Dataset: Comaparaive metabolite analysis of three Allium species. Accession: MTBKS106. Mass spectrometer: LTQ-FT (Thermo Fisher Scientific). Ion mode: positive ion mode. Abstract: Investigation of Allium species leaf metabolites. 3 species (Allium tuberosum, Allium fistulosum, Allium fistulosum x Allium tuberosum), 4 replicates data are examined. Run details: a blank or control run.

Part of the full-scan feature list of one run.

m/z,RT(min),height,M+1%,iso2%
539.615,25.89,1.8e4,-,-
382.029,25.95,1.5e4,-,-
630.190,25.98,1.9e4,-,-
613.164,25.98,1.6e4,-,-
568.191,26.00,1.6e4,-,-
390.111,26.03,1.1e4,-,-
540.946,26.09,3.4e4,-,-
198.185,26.09,1.9e4,-,-
317.090,26.09,1.3e4,-,-
142.097,26.12,5.7e4,-,-
294.263,26.12,1.4e4,-,-
241.070,26.12,1.2e4,-,-
235.177,26.15,2.6e4,-,-
818.912,26.18,1.5e4,-,-
380.023,26.18,1.5e4,-,-
236.164,26.21,2.9e4,-,-
223.063,26.21,2.3e4,-,-
376.032,26.21,2.0e4,-,-
812.415,26.21,1.7e4,-,-
582.206,26.21,1.4e4,-,-
378.029,26.21,1.2e4,-,-
142.097,26.26,4.3e4,-,-
282.101,26.29,5.7e4,-,-
540.946,26.29,3.5e4,-,-
227.983,26.32,2.8e4,-,-
555.182,26.32,1.4e4,-,-
538.147,26.35,3.3e4,-,-
382.029,26.37,1.9e4,-,-
482.153,26.37,1.2e4,-,-
236.164,26.40,2.8e4,-,-
464.129,26.40,1.5e4,-,-
419.441,26.43,1.7e4,-,-
317.090,26.46,1.2e4,-,-
308.000,26.51,1.3e4,-,-
378.044,26.51,1.2e4,-,-
142.098,26.54,4.5e4,-,-
381.035,26.54,2.9e4,-,-
1118.754,26.54,1.2e4,-,-
266.232,26.57,5.4e4,19,-
389.111,26.57,2.8e4,-,-
242.074,26.57,2.6e4,-,-
269.810,26.57,2.1e4,-,-
359.749,26.57,1.7e4,-,-
306.999,26.60,3.0e4,-,-
1146.750,26.60,1.6e4,-,-
625.275,26.60,1.5e4,-,-
243.071,26.62,2.7e4,-,-
812.418,26.62,2.1e4,-,-
282.101,26.65,6.2e4,-,-
224.185,26.65,5.8e4,-,-
198.185,26.71,1.5e4,-,-
377.041,26.73,5.8e4,-,-
609.240,26.73,1.0e4,-,-
207.159,26.76,3.0e4,-,-
519.138,26.78,1.7e4,-,-
538.154,26.78,1.4e4,-,-
249.206,26.81,3.1e4,-,-
266.232,26.83,5.0e4,-,-
381.017,26.83,1.4e4,-,-
308.000,26.86,1.4e4,-,-
315.087,26.86,9.6e3,-,-
610.294,26.89,2.5e4,-,-
818.411,26.92,2.2e4,-,-
294.264,26.92,1.3e4,-,-
242.074,26.95,2.8e4,-,-
223.015,26.95,1.5e4,-,-
282.101,27.00,6.1e4,-,-
539.617,27.08,2.6e4,-,-
142.097,27.11,4.9e4,-,-
702.212,27.11,1.3e4,-,-
302.020,27.11,1.1e4,-,-
541.280,27.14,2.4e4,-,-
554.184,27.17,1.5e4,-,-
274.006,27.17,1.2e4,-,-
519.138,27.23,1.7e4,-,-
223.064,27.25,3.3e4,-,-
610.302,27.25,1.4e4,-,-
613.163,27.25,1.2e4,-,-
142.098,27.28,4.0e4,-,-
538.147,27.28,2.5e4,-,-
195.087,27.28,1.8e4,-,-
540.946,27.31,3.9e4,-,-
242.074,27.31,2.7e4,-,-
539.622,27.31,2.3e4,-,-
612.165,27.31,1.3e4,-,-
266.232,27.34,4.6e4,-,-
558.918,27.34,3.1e4,-,-
142.097,27.37,4.2e4,-,-
1123.673,27.39,1.4e4,-,-
308.000,27.39,1.2e4,-,-
242.078,27.39,1.1e4,-,-
294.264,27.39,1.0e4,-,-
223.063,27.42,3.8e4,-,-
243.071,27.42,3.3e4,-,-
538.155,27.45,1.4e4,-,-
264.090,27.48,2.0e4,-,-
558.919,27.51,3.2e4,-,-
316.096,27.54,1.4e4,-,-
269.811,27.59,1.6e4,-,-
282.097,27.59,1.1e4,-,-
537.157,27.59,1.0e4,-,-
382.028,27.62,1.6e4,-,-
309.997,27.62,1.5e4,-,-
811.880,27.62,1.3e4,-,-
242.077,27.62,1.2e4,-,-
264.090,27.65,2.5e4,-,-
505.099,27.65,1.5e4,-,-
406.137,27.65,1.2e4,-,-
382.029,27.71,1.8e4,-,-
308.000,27.71,1.6e4,-,-
381.017,27.71,1.4e4,-,-
198.185,27.71,1.3e4,-,-
431.080,27.71,1.1e4,-,-
142.098,27.73,2.8e4,-,-
269.810,27.73,1.6e4,-,-
215.848,27.73,1.6e4,-,-
267.236,27.73,1.0e4,-,-
610.294,27.76,2.7e4,-,-
610.260,27.76,1.7e4,-,-
555.181,27.76,1.6e4,-,-
464.129,27.79,1.5e4,-,-
535.051,27.79,1.5e4,-,-
142.097,27.82,4.1e4,-,-
812.419,27.82,2.5e4,-,-
812.415,27.85,2.2e4,-,-
274.006,27.85,1.7e4,-,-
568.191,27.85,1.5e4,-,-
460.033,27.85,1.3e4,-,-
1118.755,27.85,9.1e3,-,-
236.184,27.87,4.4e4,-,-
818.912,27.90,1.4e4,-,-
556.172,27.93,3.7e4,-,-
283.100,27.93,1.2e4,-,-
539.623,27.96,2.1e4,-,-
223.063,27.99,3.9e4,-,-
269.812,27.99,1.7e4,-,-
302.020,27.99,1.4e4,-,-
810.373,28.02,5.8e4,-,-
242.074,28.04,3.3e4,-,-
236.184,28.10,4.7e4,-,-
282.104,28.13,1.3e4,-,-
267.235,28.13,1.0e4,-,-
283.100,28.22,1.6e4,-,-
633.976,28.22,1.3e4,-,-
142.097,28.24,3.7e4,-,-
198.185,28.24,1.3e4,-,-
309.997,28.24,1.1e4,-,-
630.190,28.27,2.6e4,-,-
378.043,28.27,1.1e4,-,-
142.097,28.30,4.0e4,-,-
610.294,28.30,3.0e4,-,-
465.128,28.30,9.9e3,-,-
236.164,28.33,3.2e4,-,-
284.097,28.33,1.4e4,-,-
810.846,28.33,1.0e4,-,-
267.236,28.33,9.8e3,-,-
381.017,28.36,1.1e4,-,-
241.076,28.41,2.5e4,-,-
541.281,28.41,1.9e4,-,-
811.435,28.41,1.8e4,-,-
315.087,28.41,1.2e4,-,-
382.028,28.44,1.6e4,-,-
810.897,28.47,4.9e4,-,-
578.310,28.47,2.5e4,-,-
1146.750,28.47,1.4e4,-,-
480.157,28.50,4.8e4,-,-
539.616,28.50,2.3e4,-,-
283.103,28.50,1.2e4,-,-
538.155,28.50,9.9e3,-,-
470.356,28.53,2.3e4,-,-
554.184,28.53,9.1e3,-,-
389.111,28.56,4.6e4,-,-
419.190,28.59,2.3e4,-,-
269.809,28.59,1.5e4,-,-
810.847,28.59,1.1e4,-,-
142.097,28.61,3.7e4,-,-
359.750,28.61,1.9e4,-,-
558.585,28.64,4.1e4,-,-
613.163,28.64,1.8e4,-,-
406.138,28.64,1.2e4,-,-
223.064,28.67,4.4e4,-,-
609.069,28.67,1.7e4,-,-
633.977,28.67,1.6e4,-,-
559.254,28.70,1.6e4,-,-
242.077,28.73,1.4e4,-,-
377.041,28.75,5.9e4,-,-
224.186,28.75,2.0e4,-,-
481.157,28.75,9.6e3,-,-
266.232,28.78,5.2e4,-,-
541.281,28.78,1.9e4,-,-
810.949,28.78,1.6e4,-,-
382.028,28.78,1.5e4,-,-
142.097,28.81,3.8e4,-,-
308.001,28.81,1.5e4,-,-
282.096,28.81,1.2e4,-,-
264.090,28.84,2.5e4,-,-
818.912,28.84,1.8e4,-,-
537.157,28.84,1.2e4,-,-
236.164,28.87,3.0e4,-,-
199.988,28.87,1.2e4,-,-
